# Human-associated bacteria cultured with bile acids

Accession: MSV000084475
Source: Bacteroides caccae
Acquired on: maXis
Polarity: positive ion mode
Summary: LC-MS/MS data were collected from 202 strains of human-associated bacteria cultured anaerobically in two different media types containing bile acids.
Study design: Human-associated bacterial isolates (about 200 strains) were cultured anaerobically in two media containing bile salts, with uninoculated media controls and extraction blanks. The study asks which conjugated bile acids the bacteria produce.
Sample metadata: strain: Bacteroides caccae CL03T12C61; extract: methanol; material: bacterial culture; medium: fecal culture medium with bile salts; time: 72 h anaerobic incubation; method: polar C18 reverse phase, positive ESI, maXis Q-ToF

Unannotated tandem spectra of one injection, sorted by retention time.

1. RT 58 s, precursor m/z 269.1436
main peaks [> 15 %]:
152.0567 / 206.0931 / 110.0712 / 224.1033 / 127.0855 / 252.0981
other peaks [≤ 15 %]:
251.1486 / 137.0453 / 153.0579 / 136.0590 / 234.1238 / 166.0611 / 242.1170 / 253.0971 / 135.0289 / 225.1066 / 155.0816 / 223.1522

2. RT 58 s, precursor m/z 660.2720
main peaks [> 15 %]:
246.1334 / 378.1769 / 247.1413 / 115.0400
other peaks [≤ 15 %]:
218.1371 / 200.1303 / 228.1230 / 264.1457 / 97.0285 / 210.1151 / 642.2562 / 396.1866 / 379.1718 / 132.0658 / 211.0608 / 248.1382 / 144.1038 / 133.0480

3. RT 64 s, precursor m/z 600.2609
main peaks [> 15 %]:
472.2056 / 302.1364 / 359.1579 / 171.0772 / 473.2071 / 414.1973 / 227.1020 / 155.0809 / 244.1307 / 397.1670 / 86.0578 / 268.1296 / 284.1233 / 415.2061 / 143.0836 / 303.1381 / 311.1770 / 127.0873

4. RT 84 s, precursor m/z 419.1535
main peaks [> 15 %]:
419.1516 / 306.1059 / 307.1017 / 129.1006 / 209.0577 / 143.1169 / 288.0858 / 258.1468 / 178.0692
other peaks [≤ 15 %]:
189.0838 / 251.0969 / 242.1041 / 181.0510 / 174.0592 / 94.0641 / 142.1042 / 327.1869 / 373.1308

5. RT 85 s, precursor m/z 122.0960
main peaks [> 15 %]:
105.0701 / 79.0530 / 103.0537
other peaks [≤ 15 %]:
77.0391 / 78.0420 / 105.0433 / 96.9910 / 80.0526 / 81.0599 / 78.9859 / 104.0629

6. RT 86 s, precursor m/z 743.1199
main peaks [> 15 %]:
622.0289 / 105.0703 / 122.0951 / 623.0390
other peaks [≤ 15 %]:
419.1520 / 624.0356 / 499.8785 / 514.2479 / 130.0857 / 456.4596 / 624.5578 / 225.0223 / 308.1843 / 544.9249 / 229.1235 / 679.4693 / 262.9151 / 401.9343

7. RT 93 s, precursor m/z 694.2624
main peaks [> 15 %]:
280.1152
other peaks [≤ 15 %]:
97.0297 / 412.1674 / 211.0590 / 115.0401 / 691.3192 / 133.0490 / 659.9739 / 281.1188 / 384.1658 / 526.6559 / 370.6544 / 282.1329 / 163.0987 / 262.1019 / 535.1536 / 562.2262 / 304.1083

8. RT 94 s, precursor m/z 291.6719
main peaks [> 15 %]:
160.0425 / 110.0720 / 179.0258 / 136.0720 / 226.1524 / 242.1268 / 85.0133
other peaks [≤ 15 %]:
86.0979 / 205.0408 / 176.0528 / 185.1028 / 90.9981 / 183.9132 / 249.0813 / 208.0499 / 218.0776 / 227.1385 / 208.0715

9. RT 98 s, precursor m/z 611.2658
main peaks [> 15 %]:
293.1508 / 329.1723 / 593.2503 / 311.1606 / 204.1203 / 215.1441 / 116.0667 / 187.1226 / 256.1316 / 186.1144
other peaks [≤ 15 %]:
318.0662 / 275.1136 / 461.1957 / 455.2249 / 150.0877 / 324.1432 / 126.0915 / 142.0505

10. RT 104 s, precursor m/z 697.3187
main peaks [> 15 %]:
280.1190 / 543.2424 / 697.3161 / 127.0851 / 155.0811 / 550.2523
other peaks [≤ 15 %]:
268.1247 / 511.2503 / 545.2361 / 252.1219 / 414.2059 / 373.1740 / 281.1222 / 516.9822 / 365.1813 / 527.0068 / 543.9490 / 494.2363

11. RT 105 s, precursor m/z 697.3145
main peaks [> 15 %]:
697.3146 / 280.1175 / 373.1676 / 543.2423 / 544.2439 / 155.0828 / 281.1182 / 234.1100 / 430.1944 / 250.1219
other peaks [≤ 15 %]:
178.0847 / 640.2858 / 550.4006 / 121.1152 / 244.0926 / 493.5408 / 437.1963 / 412.1541

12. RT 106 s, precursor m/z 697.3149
main peaks [> 15 %]:
280.1169 / 127.0863 / 373.1700 / 286.1422 / 697.3174 / 155.0807 / 281.1239 / 97.0275
other peaks [≤ 15 %]:
262.1046 / 325.1458 / 250.1240 / 268.1275 / 283.1404 / 341.1503 / 550.2560 / 396.1822 / 679.3044 / 640.2964

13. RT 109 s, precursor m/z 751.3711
main peaks [> 15 %]:
751.3748 / 301.1945 / 226.1588 / 380.1628 / 451.1972 / 244.1697
other peaks [≤ 15 %]:
526.2885 / 622.9243 / 423.2066 / 533.2456 / 283.1085 / 435.2149 / 372.2234 / 86.0971 / 605.1223 / 120.0050 / 200.1373 / 471.1070

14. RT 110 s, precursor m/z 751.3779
main peaks [> 15 %]:
751.3721 / 169.1011
other peaks [≤ 15 %]:
127.0742 / 469.2752 / 244.1673 / 408.0693 / 283.1365 / 550.9409 / 283.1087 / 302.1896 / 433.1898 / 600.6273 / 425.0703 / 558.7702 / 451.1834 / 610.1913 / 398.1022 / 241.0835

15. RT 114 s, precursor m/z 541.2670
main peaks [> 15 %]:
383.1971 / 286.1401 / 155.0841 / 173.0909 / 86.0587 / 393.1675 / 171.0760 / 357.1460 / 127.0844 / 327.1549 / 384.2015 / 240.1023 / 375.1559 / 143.0822 / 136.0756
other peaks [≤ 15 %]:
214.0816 / 382.1527 / 250.1100

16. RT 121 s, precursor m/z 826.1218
main peaks [> 15 %]:
622.0298 / 188.0696 / 623.0316
other peaks [≤ 15 %]:
205.0957 / 146.0595

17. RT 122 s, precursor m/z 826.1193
main peaks [> 15 %]:
622.0302 / 188.0699
other peaks [≤ 15 %]:
623.0320 / 205.0953 / 189.0742 / 280.1197

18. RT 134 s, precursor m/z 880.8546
main peaks [> 15 %]:
880.8590 / 788.3225 / 659.7789 / 787.8286 / 877.3822 / 788.8273 / 878.3904 / 258.1071 / 444.1700 / 775.3297 / 716.2760 / 768.3716 / 240.0998
other peaks [≤ 15 %]:
697.3370 / 749.3220 / 873.0192 / 789.3118 / 426.1972

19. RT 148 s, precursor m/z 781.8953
main peaks [> 15 %]:
571.2814 / 496.7609 / 86.0957 / 458.1900 / 612.3112 / 780.3805 / 572.2715 / 543.2778 / 241.1149 / 781.8882 / 263.1395 / 553.2643 / 286.1334 / 399.2241 / 497.2626 / 555.2870 / 779.4235 / 258.1438

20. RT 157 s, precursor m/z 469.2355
main peaks [> 15 %]:
187.1084 / 110.0706 / 251.1507
other peaks [≤ 15 %]:
142.0863 / 188.1119 / 223.1561 / 366.1789 / 449.2177 / 127.0867 / 116.0711 / 215.1023 / 467.2216 / 169.0996 / 86.0964

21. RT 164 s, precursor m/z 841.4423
main peaks [> 15 %]:
841.4399
other peaks [≤ 15 %]:
744.3876 / 213.1233 / 647.2226 / 286.1470 / 120.0804 / 741.3385 / 797.4396 / 757.3683 / 798.4422 / 244.1290 / 369.1815 / 513.1744 / 813.4023 / 407.2180 / 509.1196 / 634.1473 / 550.4704

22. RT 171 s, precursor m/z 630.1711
main peaks [> 15 %]:
303.0858 / 476.1180 / 331.0987 / 304.0921 / 85.0279
other peaks [≤ 15 %]:
177.0534 / 325.0767 / 129.0543 / 483.1075 / 153.0173 / 503.0865 / 143.0021 / 395.0674 / 465.1374 / 326.0800 / 589.1227

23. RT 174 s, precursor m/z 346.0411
main peaks [> 15 %]:
183.0118 / 300.0365 / 139.0231 / 137.0064
other peaks [≤ 15 %]:
141.0155 / 86.0062 / 301.0448 / 185.0294 / 125.0427 / 141.0377 / 120.0787 / 221.0524 / 132.0788 / 184.0123 / 254.0440 / 282.0276 / 152.0507 / 260.0768

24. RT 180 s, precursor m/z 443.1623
main peaks [> 15 %]:
261.1249 / 243.1151 / 159.0571 / 184.0988 / 345.1832 / 408.2238 / 142.0847 / 183.0636 / 99.0538 / 142.0309 / 151.1137 / 127.1208
other peaks [≤ 15 %]:
210.8509 / 347.1758 / 132.0527 / 304.8000 / 160.0635 / 279.0038

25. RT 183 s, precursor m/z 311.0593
main peaks [> 15 %]:
151.0072 / 132.9982 / 229.0396 / 211.0271 / 134.0042 / 187.0246 / 193.0205 / 152.0116 / 175.0079 / 84.9598 / 163.0078 / 170.0290 / 181.0221 / 118.9233 / 179.0001
other peaks [≤ 15 %]:
130.0763 / 247.0387 / 209.0818

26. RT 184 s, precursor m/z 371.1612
main peaks [> 15 %]:
371.1603 / 241.0961
other peaks [≤ 15 %]:
233.0956 / 86.0959 / 101.0534 / 227.1109 / 179.9219 / 245.9854 / 185.0463 / 257.1930 / 314.9424 / 84.0785 / 172.9542 / 201.0716 / 156.0769 / 338.8479 / 337.0839 / 160.0004

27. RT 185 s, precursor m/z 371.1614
main peaks [> 15 %]:
371.1611 / 241.0961 / 242.1031 / 297.0795 / 268.0506
other peaks [≤ 15 %]:
353.1495 / 143.0317 / 277.0271 / 301.1162 / 284.0749 / 299.1073 / 313.6765 / 228.0790 / 335.9413 / 118.9993 / 268.9212 / 324.1141 / 300.0840

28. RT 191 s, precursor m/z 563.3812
main peaks [> 15 %]:
563.3860
other peaks [≤ 15 %]:
84.0779 / 401.3020 / 131.0716 / 175.0881 / 267.9413 / 316.1517 / 365.1612 / 433.6682 / 481.9644 / 267.0469 / 350.6735 / 491.7127 / 385.9775 / 250.1461 / 322.0742 / 175.1198 / 332.7632

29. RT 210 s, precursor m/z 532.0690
main peaks [> 15 %]:
182.0272
other peaks [≤ 15 %]:
136.0214 / 258.0652 / 123.1185 / 378.8706 / 407.1553 / 314.1023 / 203.1000 / 324.0771 / 405.4692 / 287.0773 / 373.4005 / 400.9320 / 532.0728 / 91.0382 / 484.0091 / 144.0484 / 368.3038

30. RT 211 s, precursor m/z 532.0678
main peaks [> 15 %]:
182.0282 / 183.0266
other peaks [≤ 15 %]:
328.8824 / 120.0787 / 228.8646 / 219.0839 / 232.0896 / 184.0211 / 346.9486 / 448.9391 / 295.1376 / 341.0444 / 378.0668 / 412.2398 / 222.0114 / 264.1586 / 295.1927 / 227.0286

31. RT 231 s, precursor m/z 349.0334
main peaks [> 15 %]:
182.0264 / 349.0301
other peaks [≤ 15 %]:
94.0663 / 233.0226 / 200.0338 / 126.0349 / 347.1702 / 104.0517 / 211.9756 / 178.9400 / 187.0323 / 290.0156 / 207.0544 / 178.8908 / 267.0858 / 231.0036 / 251.1173 / 268.9202

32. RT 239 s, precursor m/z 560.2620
main peaks [> 15 %]:
560.2636
other peaks [≤ 15 %]:
554.2452 / 516.1871 / 555.2374 / 226.0081 / 381.0519 / 557.2465 / 161.1055 / 285.3536 / 394.1561 / 558.2338 / 536.2133 / 99.0196 / 437.7971 / 552.2081 / 483.6949 / 306.9340 / 370.0836

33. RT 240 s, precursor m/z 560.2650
main peaks [> 15 %]:
560.2631
other peaks [≤ 15 %]:
554.2502 / 558.2448 / 536.2414 / 246.1431 / 440.1173 / 525.2523 / 352.9040 / 314.9562 / 295.2388 / 467.1490 / 557.2485 / 320.2475 / 427.2029 / 518.2410 / 434.1225 / 481.9814 / 323.1416

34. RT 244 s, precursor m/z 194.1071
main peaks [> 15 %]:
135.0441 / 107.0489
other peaks [≤ 15 %]:
136.9291 / 81.0692 / 131.9308 / 117.0329 / 165.9039 / 157.0202 / 90.8999 / 91.0533 / 188.9316 / 126.9689 / 93.0738 / 175.0084 / 113.0324 / 98.9734 / 135.0210 / 188.9730

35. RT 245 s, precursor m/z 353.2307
main peaks [> 15 %]:
353.2283 / 139.0214
other peaks [≤ 15 %]:
86.0909 / 268.0495 / 333.8591 / 259.1192 / 247.0838 / 177.0196 / 136.0186 / 229.9203 / 137.0295 / 274.0844 / 241.2006 / 182.0276 / 168.1080 / 169.0818 / 181.8869 / 290.2162

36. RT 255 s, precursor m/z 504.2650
main peaks [> 15 %]:
504.2638
other peaks [≤ 15 %]:
486.2494 / 239.8698 / 468.2492 / 440.2513 / 225.0957 / 401.0943 / 293.0835 / 313.2686 / 365.0299 / 135.0092 / 128.1077 / 285.0065 / 465.4757 / 366.8922 / 488.2839 / 328.1333 / 424.0615

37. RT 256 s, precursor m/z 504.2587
main peaks [> 15 %]:
504.2591
other peaks [≤ 15 %]:
487.2513 / 452.7293 / 469.2577 / 374.0183 / 206.0667 / 271.8846 / 407.4745 / 477.2617 / 183.1105 / 334.9911 / 353.1982 / 407.2462 / 486.2517 / 200.0406 / 264.9703 / 273.0514 / 306.8461

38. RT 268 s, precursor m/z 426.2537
main peaks [> 15 %]:
353.2477 / 335.2370 / 371.2581 / 354.2513 / 336.2408
other peaks [≤ 15 %]:
409.2055 / 271.1705 / 317.2298 / 245.1545 / 408.2456 / 372.2613 / 399.2394 / 259.1708 / 389.2723 / 159.1185 / 253.1590 / 227.1456 / 225.1645

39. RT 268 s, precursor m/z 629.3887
main peaks [> 15 %]:
353.2469 / 426.2507 / 417.2477 / 426.7579 / 427.2560 / 481.2479 / 429.2587 / 335.2386 / 371.2558 / 399.2335 / 445.2230 / 354.2515 / 417.7457 / 389.2698 / 271.1687 / 446.2295 / 336.2437
other peaks [≤ 15 %]:
499.2550

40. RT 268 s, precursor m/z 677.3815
main peaks [> 15 %]:
426.2521 / 353.2501 / 629.8857 / 371.2621 / 429.2616 / 629.3884 / 426.7559 / 418.2473
other peaks [≤ 15 %]:
417.2485 / 620.3898 / 463.2298 / 408.7468 / 481.2579 / 430.2743 / 445.2332 / 417.7542 / 428.2469 / 336.2361

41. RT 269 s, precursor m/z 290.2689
main peaks [> 15 %]:
232.1199 / 242.2478 / 290.2651 / 223.1166 / 243.2583 / 191.1056 / 185.0502
other peaks [≤ 15 %]:
237.9952 / 95.0832 / 143.0845 / 219.1382 / 150.0444 / 205.1332 / 137.0508 / 171.1212 / 205.0364 / 163.1113 / 127.9920

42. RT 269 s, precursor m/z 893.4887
main peaks [> 15 %]:
487.2191 / 489.2154 / 429.2585 / 488.2230 / 451.2485 / 852.4980 / 353.2460 / 447.2704
other peaks [≤ 15 %]:
448.2740 / 313.2706 / 853.5107 / 86.0957 / 851.5064 / 857.5388 / 836.5424 / 490.2157 / 876.5433 / 136.0708

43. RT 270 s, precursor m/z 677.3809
main peaks [> 15 %]:
426.2543 / 426.7534 / 429.2654 / 353.2416 / 371.2652 / 389.2740 / 417.7444 / 335.2358 / 427.2573 / 649.3666 / 445.2290 / 372.2572 / 399.2312
other peaks [≤ 15 %]:
648.8564 / 417.2384 / 354.2431 / 354.2730 / 245.1527

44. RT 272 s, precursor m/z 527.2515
main peaks [> 15 %]:
429.2596 / 447.2696 / 481.2499 / 430.2607
other peaks [≤ 15 %]:
271.1714 / 456.2256 / 368.1369 / 411.2063 / 155.0892 / 286.1848 / 372.0003 / 117.9991 / 423.1765 / 386.0497 / 424.0454 / 505.2116 / 248.8940 / 133.9662

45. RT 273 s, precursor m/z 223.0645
main peaks [> 15 %]:
209.0096 / 119.0836 / 207.0316 / 153.0784 / 191.0041 / 159.9713 / 169.9527 / 196.9739 / 166.0917 / 163.0719 / 143.0840 / 90.0135 / 171.0152 / 101.9371 / 155.9745 / 194.8707 / 84.0791 / 84.9595

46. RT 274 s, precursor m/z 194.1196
main peaks [> 15 %]:
135.0422 / 107.0492
other peaks [≤ 15 %]:
90.9027 / 118.9206 / 97.0625 / 180.9988 / 168.9914 / 170.9180 / 130.9519 / 181.0592 / 84.9575 / 83.9283 / 136.0494 / 136.9337 / 194.1183 / 170.9943 / 142.0220 / 172.9582

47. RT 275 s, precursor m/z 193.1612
main peaks [> 15 %]:
135.0447 / 107.0486
other peaks [≤ 15 %]:
118.9216 / 181.9464 / 175.0727 / 136.9276 / 143.9342 / 86.9553 / 109.9379 / 84.9593 / 136.0452 / 188.9487 / 151.9888 / 155.9780 / 150.9390 / 76.9264 / 140.9590 / 153.9738

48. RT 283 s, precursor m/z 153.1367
main peaks [> 15 %]:
153.1383
other peaks [≤ 15 %]:
98.0815 / 84.9601 / 135.9505 / 82.0653 / 85.0402 / 109.0833 / 109.9299 / 134.9405 / 122.0625 / 98.1232

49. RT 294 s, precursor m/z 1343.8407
main peaks [> 15 %]:
839.5662 / 840.5693 / 431.2772
other peaks [≤ 15 %]:
841.5712 / 432.2779 / 449.2880

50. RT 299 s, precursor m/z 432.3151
main peaks [> 15 %]:
201.1653 / 213.1599 / 263.0002 / 426.3146 / 276.9276 / 414.2934 / 211.0150 / 322.8619 / 158.0771 / 107.0884 / 299.0293 / 325.8571 / 76.0356 / 357.0100 / 390.9422 / 212.0309 / 334.2158 / 400.3135

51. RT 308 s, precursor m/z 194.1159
main peaks [> 15 %]:
135.0436 / 107.0495
other peaks [≤ 15 %]:
136.9276 / 154.0725 / 90.9016 / 111.9375 / 174.8874 / 194.1194 / 92.8999 / 141.9593 / 117.9983 / 136.0472 / 154.9452 / 118.9608 / 170.9175 / 84.9580 / 144.9063 / 173.0106

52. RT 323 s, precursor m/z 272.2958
main peaks [> 15 %]:
270.3158 / 186.2215
other peaks [≤ 15 %]:
254.2873 / 102.1300

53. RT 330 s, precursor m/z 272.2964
main peaks [> 15 %]:
270.3155 / 186.2227
other peaks [≤ 15 %]:
254.2879 / 187.2246

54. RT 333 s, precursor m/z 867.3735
main peaks [> 15 %]:
453.1638 / 454.1746
other peaks [≤ 15 %]:
455.1683 / 512.1343 / 614.3254 / 461.0434 / 439.2419 / 215.9048 / 605.5349 / 545.5562 / 127.0569 / 470.2207 / 252.1708 / 453.0470 / 162.9144 / 354.7028 / 796.6287 / 346.1736

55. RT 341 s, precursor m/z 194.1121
main peaks [> 15 %]:
107.0489 / 135.0437
other peaks [≤ 15 %]:
136.0458 / 138.9608 / 147.9809 / 121.0288 / 188.9288 / 112.9101 / 172.0829 / 123.9587 / 102.9443 / 133.9688 / 116.0043 / 116.9963 / 162.8998 / 155.0237 / 191.9919 / 167.9526

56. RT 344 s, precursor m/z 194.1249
main peaks [> 15 %]:
135.0428 / 107.0484
other peaks [≤ 15 %]:
118.9220 / 110.0320 / 119.0563 / 79.0574 / 170.9639 / 84.9599 / 108.0527 / 156.9828 / 180.9085 / 151.0860 / 95.9550 / 123.0922 / 86.0148 / 160.9092 / 94.0626 / 136.0482

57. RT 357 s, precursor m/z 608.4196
main peaks [> 15 %]:
357.2790 / 358.2824 / 449.2560
other peaks [≤ 15 %]:
467.2692 / 431.2468 / 450.2609 / 339.2694 / 359.2846 / 468.2726

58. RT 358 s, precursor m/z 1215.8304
main peaks [> 15 %]:
823.5393 / 824.5440
other peaks [≤ 15 %]:
825.5436 / 431.2560

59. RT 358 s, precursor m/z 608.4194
main peaks [> 15 %]:
357.2792 / 358.2827 / 449.2590 / 431.2491
other peaks [≤ 15 %]:
467.2715 / 412.2750 / 450.2582 / 432.2512 / 403.2704 / 215.1804

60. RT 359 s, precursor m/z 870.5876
main peaks [> 15 %]:
337.2739 / 478.2936 / 460.2823 / 473.2426 / 338.2730 / 479.3008 / 437.2646
other peaks [≤ 15 %]:
475.2431 / 476.2490 / 461.2799 / 474.2549 / 263.2401 / 464.1672 / 438.2720 / 80.9468 / 475.7942 / 627.8834 / 477.7875
